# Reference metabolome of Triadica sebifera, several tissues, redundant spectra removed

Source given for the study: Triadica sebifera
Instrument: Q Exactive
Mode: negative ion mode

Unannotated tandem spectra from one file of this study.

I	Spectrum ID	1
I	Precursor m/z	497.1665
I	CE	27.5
mass/charge,I(rel)
59.0126,229
67.0175,24
71.0126,129
83.0126,25
85.0283,44
89.0232,107
95.0127,47
101.0232,105
107.0129,77
111.0078,45
113.0235,51
119.0340,57
123.0077,194
124.0156,23
125.0234,315
139.0024,79
140.0106,49
141.0185,37
151.0028,78
165.0911,39
166.9977,54
168.0055,87
169.0134,336
211.0244,234
271.0461,181
300.9993,29
345.1554,321
497.1671,1000
END

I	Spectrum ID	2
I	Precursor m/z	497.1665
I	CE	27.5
mass/charge,I(rel)
59.0125,139
71.0125,77
89.0233,65
95.0128,43
101.0232,53
107.0126,50
111.0079,52
123.0077,95
125.0234,341
139.0028,96
140.0105,52
151.0030,56
166.9981,55
168.0056,141
169.0135,473
211.0243,642
271.0459,1000
272.0492,66
331.0668,85
453.1766,143
497.1664,564
END

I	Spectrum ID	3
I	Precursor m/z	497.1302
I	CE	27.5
mass/charge,I(rel)
59.0126,29
71.0125,51
85.0281,22
95.0127,27
101.0232,25
107.0127,103
111.0078,61
123.0078,170
125.0234,447
127.0025,20
136.9869,22
139.0027,104
140.0106,73
141.0177,20
151.0027,87
153.0184,220
154.0259,30
166.9975,23
168.0057,93
168.0419,152
169.0134,536
170.0165,21
183.0289,66
211.0233,27
297.0603,21
313.0566,146
327.0719,45
497.1290,1000
END

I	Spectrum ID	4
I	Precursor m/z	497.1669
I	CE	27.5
mass/charge,I(rel)
59.0125,502
61.9871,80
71.0126,467
72.9917,62
73.0280,66
83.0122,67
85.0283,173
89.0231,225
95.0122,68
101.0232,333
107.0127,99
113.0232,152
119.0334,60
121.1011,255
123.0076,98
125.0234,316
137.0961,78
161.0454,82
165.0912,318
168.0055,87
169.0134,356
183.1020,323
211.0244,251
271.0466,173
335.1137,86
345.1552,983
346.1608,79
497.1635,1000
END

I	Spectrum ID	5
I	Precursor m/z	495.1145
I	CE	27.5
mass/charge,I(rel)
59.0125,103
71.0125,41
107.0129,79
109.0284,51
109.0647,34
119.0490,42
121.0286,60
123.0077,101
125.0234,468
135.0444,54
137.0234,35
137.0599,296
139.0027,52
151.0025,69
163.0392,27
168.0052,27
169.0134,549
170.0170,25
181.0499,800
182.0544,38
300.9974,63
313.0564,265
343.1038,95
495.1151,1000
END

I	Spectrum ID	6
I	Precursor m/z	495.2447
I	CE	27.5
mass/charge,I(rel)
59.0125,1000
71.0126,401
73.0282,32
85.0282,80
89.0232,532
101.0232,256
113.0234,120
119.0339,125
131.0340,431
143.0339,36
149.0446,282
161.0441,46
179.0554,109
191.0554,233
435.2223,43
END

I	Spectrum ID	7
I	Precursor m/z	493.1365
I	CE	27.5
mass/charge,I(rel)
59.0125,136
71.0126,137
73.0282,29
85.0283,40
89.0232,73
95.0126,59
97.0284,30
101.0232,72
107.0128,150
113.0231,55
123.0078,175
125.0234,718
126.0268,33
135.0446,34
139.0027,84
140.0111,43
146.0363,165
151.0029,90
161.0598,54
164.0470,109
168.0060,50
169.0134,892
170.0170,44
179.0704,106
300.9991,78
313.0568,287
331.1658,39
493.1357,1000
END

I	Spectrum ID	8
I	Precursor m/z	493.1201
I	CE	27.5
mass/charge,I(rel)
59.0125,83
69.9059,39
71.0126,71
85.0283,24
89.0232,50
95.0128,26
101.0234,40
107.0127,61
111.0079,22
113.0232,26
123.0078,126
125.0235,293
139.0027,30
140.0105,29
141.0185,25
151.0029,75
161.0449,20
168.0059,54
169.0134,495
170.0168,20
179.0558,34
211.0243,279
212.0283,20
271.0460,421
272.0496,25
313.0570,49
331.0666,26
493.1200,1000
END

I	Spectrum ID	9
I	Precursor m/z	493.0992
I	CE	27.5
mass/charge,I(rel)
59.0125,345
71.0126,264
85.0283,132
89.0231,141
101.0232,184
113.0234,167
125.0235,260
137.0233,107
149.0235,122
161.0596,189
163.0396,138
164.0466,179
169.0135,331
177.0179,107
179.0704,155
187.0396,119
192.0056,121
193.0136,326
203.0347,259
205.0501,534
231.0295,439
249.0402,146
300.9994,267
337.0204,318
375.0711,127
412.0720,193
475.0881,1000
476.0912,116
END

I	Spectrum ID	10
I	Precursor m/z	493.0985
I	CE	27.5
mass/charge,I(rel)
59.0125,102
71.0125,135
89.0232,55
95.0126,44
101.0232,82
107.0127,140
111.0074,45
113.0233,43
123.0078,114
125.0234,615
135.0442,1000
139.0026,81
151.0027,59
161.0235,74
166.9978,61
169.0134,764
170.0163,66
179.0341,43
211.0240,47
271.0461,62
275.0194,49
300.9986,154
302.0023,65
313.0566,298
316.9938,47
449.1089,617
450.1122,69
493.0935,47
END

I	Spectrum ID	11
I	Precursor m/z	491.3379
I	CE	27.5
mass/charge,I(rel)
87.0439,623
313.2540,56
329.2856,47
347.2956,44
447.3491,62
491.3378,1000
END

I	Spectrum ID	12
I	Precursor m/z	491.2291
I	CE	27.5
mass/charge,I(rel)
59.0125,209
71.0126,193
73.0282,59
83.0128,29
85.0283,71
89.0232,99
93.0334,365
101.0233,141
113.0234,70
119.0340,28
137.0235,908
138.0270,35
161.0446,30
167.1066,30
179.0554,74
341.1088,103
491.2285,1000
END
